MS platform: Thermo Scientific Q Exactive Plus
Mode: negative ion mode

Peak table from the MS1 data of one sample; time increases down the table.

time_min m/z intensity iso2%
1.63 205.0354 3.9e5 -
1.63 181.0368 3.8e5 -
1.63 292.1402 3.2e5 -
1.63 186.0772 2.3e5 -
1.63 355.1358 1.0e5 -
1.63 278.0704 1.0e5 -
1.63 313.1046 9.8e4 -
1.63 143.0349 9.3e4 -
1.63 203.0562 9.0e4 -
1.63 177.0405 8.5e4 -
1.63 216.0877 8.0e4 -
1.64 329.0850 3.2e5 -
1.64 406.1042 2.2e5 -
1.64 153.0325 1.9e5 -
1.64 109.0406 9.7e4 -
1.64 214.0722 9.0e4 -
1.64 219.0510 8.5e4 -
1.65 230.0128 7.1e5 6
1.65 312.0949 1.5e5 -
1.65 533.1860 1.1e5 -
1.65 159.0298 9.0e4 -
1.65 334.0770 8.3e4 -
1.66 275.0098 1.2e5 -
1.66 213.0518 1.1e5 -
1.67 197.0568 1.8e5 -
1.67 518.1753 1.1e5 -
1.67 201.0881 8.0e4 -
1.68 178.0510 1.1e5 -
1.68 235.0724 8.7e4 -
1.68 83.0502 7.8e4 -
1.70 251.0679 1.1e5 -
1.70 251.0649 8.2e4 -
1.71 319.0662 1.0e5 -
1.72 144.0666 2.6e5 -
1.72 314.0742 1.8e5 -
1.72 503.1644 1.6e5 -
1.72 243.0484 7.7e4 -
1.73 252.0758 1.3e5 -
1.74 138.0560 1.5e5 -
1.74 396.0007 7.7e4 -
1.75 213.1245 9.0e5 -
1.75 94.0298 9.1e4 -
1.76 201.1245 1.1e5 -
1.77 115.0400 5.9e5 -
1.77 138.0196 3.6e5 -
1.77 188.0929 1.1e5 -
1.81 184.0616 2.4e5 -
1.82 115.0400 7.7e5 -
1.82 163.0613 4.3e5 -
1.83 243.0986 5.9e5 -
1.86 163.0612 5.0e5 -
1.89 495.1700 4.8e5 9
1.89 478.1798 3.1e5 8
1.90 330.0692 1.3e5 -
1.90 346.1255 1.0e5 -
1.90 252.1467 9.6e4 -
1.90 172.0252 9.2e4 -
1.91 204.0878 1.6e5 -
1.91 405.1515 9.5e4 -
1.92 103.0400 9.4e5 -
1.92 181.0368 6.3e5 -
1.93 159.0663 6.9e5 -
1.93 320.0735 5.9e5 2
1.93 257.0780 5.5e5 2
1.93 303.0834 4.4e5 -
1.93 160.0074 1.2e5 -
1.96 283.0684 2.8e5 -
1.99 245.0666 1.1e5 -
2.00 234.0984 1.1e5 -
2.01 112.9856 4.5e5 -
2.02 205.0354 2.7e5 -
2.03 243.0511 8.1e4 -
2.05 206.0458 2.0e5 -
2.07 202.0722 1.0e6 1
2.07 147.0663 6.4e5 -
2.07 288.1202 1.7e5 -
2.11 147.0663 8.4e5 -
2.13 112.9856 4.7e5 -
2.15 682.2410 1.6e5 9
2.16 165.0418 3.1e5 -
2.18 173.0820 1.0e5 -
2.20 179.0385 4.6e5 5
2.20 140.0353 7.6e4 -
2.21 188.0929 1.2e5 -
2.24 87.0451 2.0e5 -
2.26 241.8990 1.1e5 -
2.27 214.8801 1.3e5 -
2.29 503.1981 3.0e5 -
2.30 164.0717 6.3e5 -
2.30 193.0177 1.3e5 -
2.31 165.0418 7.7e5 -
2.32 328.0861 1.2e5 -
2.38 177.0227 1.7e5 5
2.39 165.0750 3.5e5 -
2.40 299.1360 3.0e5 -
2.42 218.0128 2.1e5 5
2.42 224.0565 1.1e5 -
2.45 213.1245 2.4e5 -
2.48 222.0407 1.6e5 -
2.48 375.1407 1.1e5 -
2.50 357.1301 4.9e5 2
2.50 144.0665 1.5e5 -
2.50 520.1880 9.8e4 -
2.54 117.0556 4.4e5 -
2.54 130.0873 3.6e5 -
2.58 116.9285 4.7e5 -
2.60 310.0020 3.6e5 18
2.61 355.0757 2.9e5 -
2.62 389.1021 8.2e4 -
2.62 277.0595 9.9e5 33
2.62 88.9880 8.3e5 -
2.62 326.0992 2.2e5 -
2.62 125.0354 1.6e5 -
2.62 88.0040 9.7e4 -
2.63 331.1145 1.2e5 -
2.64 173.0818 2.8e5 -
2.65 112.9855 6.3e5 -
2.65 175.0610 9.6e4 -
2.65 373.1250 9.5e4 -
2.65 354.9994 9.2e4 -
2.67 232.0590 5.2e5 -
2.67 429.0751 5.0e5 20
2.67 318.0096 2.0e5 -
2.67 210.0772 1.3e5 -
2.67 556.1564 7.8e4 -
2.68 474.0728 2.1e5 6
2.68 308.9941 1.9e5 -
2.68 712.2197 1.8e5 12
2.68 548.1485 1.5e5 34
2.68 428.0671 1.3e5 -
2.68 386.1679 9.2e4 -
2.68 189.0404 8.6e4 -
2.70 147.0451 7.8e5 -
2.70 312.0949 3.9e5 5
2.70 218.0128 3.7e5 -
2.70 593.1463 2.0e5 6
2.70 437.0829 1.7e5 -
2.70 165.0690 1.3e5 -
2.70 351.0050 1.2e5 -
2.71 281.0989 2.5e5 -
2.71 375.0904 1.7e5 -
2.71 265.0830 1.4e5 -
2.72 173.0455 1.5e5 -
2.72 610.1362 8.8e4 -
2.74 146.9659 3.8e5 -
2.74 217.1193 2.8e5 -
2.74 204.0876 1.0e5 -
2.76 145.0506 9.9e4 -
2.82 161.0455 7.9e5 -
2.82 267.0735 1.8e5 -
2.88 253.1307 3.7e5 -
2.89 164.0717 6.5e5 -
2.91 203.0827 4.1e5 -
2.91 147.0121 2.9e5 -
2.92 277.0829 1.8e5 -
2.92 99.0087 1.7e5 -
2.93 88.9880 7.2e5 -
2.95 244.1303 1.5e5 -
2.97 258.1459 1.0e5 -
3.01 201.1245 2.8e5 -
3.01 152.0353 9.6e4 -
3.02 204.0302 2.2e5 -
3.02 303.1020 9.4e4 -
3.04 87.0451 6.4e5 -
3.05 158.0822 2.3e5 -
3.08 87.0451 9.0e5 -
3.08 230.9598 1.4e5 -
3.08 113.0244 1.4e5 -
3.08 275.9573 1.0e5 -
3.08 216.0127 9.4e4 -
3.11 87.0451 8.2e5 -
3.18 198.9364 4.6e5 -
3.19 225.0881 2.2e5 -
3.20 231.1350 8.7e5 1
3.21 217.1194 1.8e5 -
3.24 213.0882 3.8e5 -
3.25 245.0602 9.9e4 -
3.27 198.0772 1.7e5 -
3.27 328.1513 8.7e4 -
3.29 220.0649 9.0e4 -
3.30 179.0350 2.0e5 -
3.31 230.0128 2.5e5 5
3.34 130.0873 3.6e5 -
3.34 227.1037 2.2e5 -
3.34 244.1302 8.4e4 -
3.35 88.9880 7.3e5 -
3.35 112.9856 5.1e5 -
3.37 101.0243 2.2e5 -
3.40 332.0962 1.2e5 -
3.40 317.0202 1.1e5 -
3.40 286.0907 1.4e5 -
3.40 318.0284 1.2e5 10
3.40 88.0403 9.4e4 -
3.41 437.2137 3.6e5 4
3.41 240.0371 8.8e4 11
3.41 303.0809 8.4e4 -
3.46 258.1459 9.7e4 -
3.51 207.0874 5.2e5 -
3.52 241.8990 2.5e5 -
3.52 190.9285 3.2e5 -
3.52 243.8993 7.7e4 -
3.53 207.9312 4.9e5 -
3.53 214.8801 2.2e5 -
3.57 179.0384 2.8e5 5
3.58 178.9779 9.2e4 -
3.58 187.8611 7.9e4 -
3.60 130.0873 2.4e5 -
3.62 235.9261 5.1e5 -
3.65 201.1246 2.4e5 -
3.66 147.0663 2.4e5 -
3.69 187.1089 3.2e5 -
3.71 231.1351 2.2e5 -
3.74 208.0613 8.3e4 -
3.75 245.0967 8.7e4 -
3.78 227.1402 8.1e5 1
3.81 153.0194 3.7e5 -
3.83 245.1143 4.7e5 -
3.85 141.0557 5.0e5 -
3.85 208.0650 1.6e5 -
3.88 153.0193 9.3e5 -
3.89 162.0560 8.4e4 -
3.90 160.0403 1.9e5 -
3.91 665.2508 1.7e5 10
3.91 259.1299 1.5e5 -
3.92 109.0294 1.5e5 -
3.92 236.0565 7.8e4 -
3.93 340.1149 7.8e4 -
3.94 554.1404 1.3e5 -
3.99 197.0933 1.3e5 -
3.99 138.0561 1.3e5 -
4.01 189.0406 4.3e5 -
4.01 216.0878 3.0e5 -
4.01 157.0143 1.4e5 -
4.01 269.1144 1.3e5 -
4.02 357.0763 1.8e5 4
4.03 184.0616 4.9e5 -
4.06 229.1558 7.1e5 -
4.06 245.0668 1.2e5 -
4.07 231.1351 8.7e4 -
4.07 229.0719 1.1e5 -
4.09 253.1196 1.2e5 -
4.11 203.0563 1.3e5 -
4.11 885.3971 1.7e5 13
4.14 207.0333 1.3e5 -
4.16 362.1317 1.4e5 -
4.18 386.1680 3.4e5 3
4.19 145.0506 5.5e5 -
4.21 188.0929 9.2e5 -
4.21 138.0560 1.5e5 -
4.21 197.0932 1.2e5 -
4.22 227.1039 6.2e5 -
4.23 976.3824 8.0e4 -
4.24 176.0387 8.0e5 4
4.25 281.0892 2.2e5 -
4.27 290.0883 2.5e5 -
4.28 230.9970 4.2e5 4
4.32 251.1038 1.3e5 -
4.34 208.0616 1.0e5 -
4.35 370.1731 1.8e5 -
4.35 433.1688 9.4e4 -
4.37 243.1350 1.1e5 -
4.37 211.0613 1.5e5 -
4.38 207.0333 1.7e5 -
4.39 101.0244 2.1e5 -
4.40 359.1284 1.1e5 -
4.41 217.0719 8.5e4 -
4.42 472.1585 7.2e5 3
4.42 254.0671 3.7e5 -
4.42 444.1736 1.4e5 -
4.42 143.0350 1.3e5 -
4.45 112.9856 5.7e5 -
4.45 167.0350 1.4e5 -
4.46 334.1144 9.2e4 -
4.46 246.0079 9.0e4 -
4.47 227.1039 3.3e5 -
4.47 189.0769 2.1e5 -
4.47 233.1030 1.2e5 -
4.47 143.0714 1.2e5 -
4.49 158.0822 4.4e5 -
4.49 175.0612 4.2e5 -
4.49 221.0932 1.5e5 -
4.49 117.0557 8.5e4 -
4.49 188.0930 1.1e5 -
4.51 204.0302 4.6e5 -
4.51 116.0504 3.4e5 -
4.51 316.1511 1.3e5 14
4.51 248.0599 9.0e4 -
4.51 221.0124 8.4e4 -
4.52 112.9855 6.2e5 -
4.52 116.9285 5.0e5 -
4.52 151.0400 4.6e5 -
4.52 451.1357 3.8e5 5
4.52 665.1811 2.5e5 26
4.52 272.0598 2.4e5 -
4.52 183.0299 1.7e5 -
4.52 393.1704 1.7e5 -
4.52 288.0604 1.2e5 -
4.52 142.0661 9.8e4 -
4.52 673.1892 8.8e4 -
4.52 445.1279 7.7e4 -
4.53 429.1539 5.6e5 4
4.53 271.0700 4.4e5 -
4.53 249.0880 4.2e5 -
4.53 204.0802 2.0e5 -
4.53 431.2295 2.0e5 -
4.53 349.0129 1.8e5 28
4.53 348.0050 1.2e5 -
4.53 357.0206 1.2e5 -
4.53 868.3135 1.2e5 -
4.53 394.0102 1.2e5 -
4.53 710.1790 1.0e5 -
4.53 552.0948 9.8e4 -
4.53 727.1688 9.7e4 -
4.53 507.0969 8.7e4 27
4.53 188.0353 7.9e4 -
4.54 99.0451 1.8e5 -
4.54 457.2414 9.4e4 -
4.55 290.0881 1.2e5 -
4.55 330.1670 1.2e5 -
4.55 243.0445 1.4e5 -
4.59 295.1276 9.3e4 -
4.59 293.1508 9.5e4 -
4.60 235.1088 1.4e5 -
4.61 265.1194 8.4e4 -
4.63 265.0930 1.4e5 -
4.66 258.0520 1.9e5 -
4.66 321.0477 8.6e4 -
4.67 723.2928 1.6e5 10
4.68 279.0986 2.7e5 -
4.68 253.0831 1.2e5 -
4.69 324.0230 5.4e5 8
4.69 291.0987 3.3e5 -
4.69 216.1241 2.5e5 -
4.69 405.1414 2.1e5 -
4.69 387.0187 2.0e5 7
4.69 577.2837 9.0e4 -
4.71 259.1301 1.4e5 7
4.73 186.0232 2.1e5 -
4.75 190.0545 7.7e5 5
4.75 293.1145 1.2e5 -
4.76 222.0772 7.6e4 -
4.78 247.1089 3.4e5 -
4.79 342.1670 1.2e5 -
4.79 294.1461 1.2e5 -
4.80 297.0662 1.4e5 -
4.80 249.0882 1.0e5 -
4.82 229.1557 4.3e5 -
4.82 316.1876 7.7e4 -
4.85 138.0196 5.0e5 -
4.85 94.0298 4.1e5 -
4.85 161.0819 1.3e5 -
4.86 360.1411 8.3e4 -
4.87 295.1146 2.4e5 -
4.88 137.0607 2.0e5 -
4.88 189.0769 1.5e5 -
4.88 188.0354 5.1e5 -
4.88 144.0455 1.4e5 -
4.89 411.1269 9.3e4 -
4.89 176.0353 8.7e4 -
4.91 165.1033 1.5e5 -
4.91 300.1199 4.8e5 2
4.91 181.0507 4.7e5 -
4.91 137.0607 4.6e5 -
4.91 227.0561 1.3e5 -
4.91 245.1506 9.9e4 -
4.91 163.0434 8.5e4 -
4.94 109.0294 2.5e5 -
4.96 325.0069 2.9e5 9
4.96 391.2085 1.1e5 -
4.96 319.9833 1.3e5 -
4.96 317.1351 1.2e5 -
4.97 370.1729 2.7e5 -
4.97 214.0333 1.9e5 -
4.97 274.9860 1.6e5 22
4.97 303.0620 1.3e5 -
4.97 291.9886 1.1e5 -
4.97 282.9937 9.6e4 -
4.98 197.0431 3.0e5 -
4.98 281.1005 2.2e5 -
4.99 384.2138 1.1e5 -
5.01 293.1004 9.0e4 -
5.03 293.1507 1.5e5 -
5.05 296.0775 9.4e4 -
5.09 239.1038 2.3e5 -
5.09 101.0607 1.2e5 -
5.09 138.0560 5.2e5 -
5.09 182.0460 1.3e5 -
5.10 524.1820 2.0e5 -
5.11 198.0772 9.6e4 -
5.12 257.1508 7.9e4 -
5.13 89.0244 1.1e6 -
5.13 263.1402 2.3e5 -
5.15 369.1777 1.1e5 -
5.15 241.0178 8.1e4 -
5.16 241.1083 3.8e5 -
5.16 153.0194 2.4e5 -
5.16 293.1145 8.7e4 -
5.17 235.0825 1.0e5 -
5.19 460.2300 1.1e5 -
5.23 309.1191 1.6e5 -
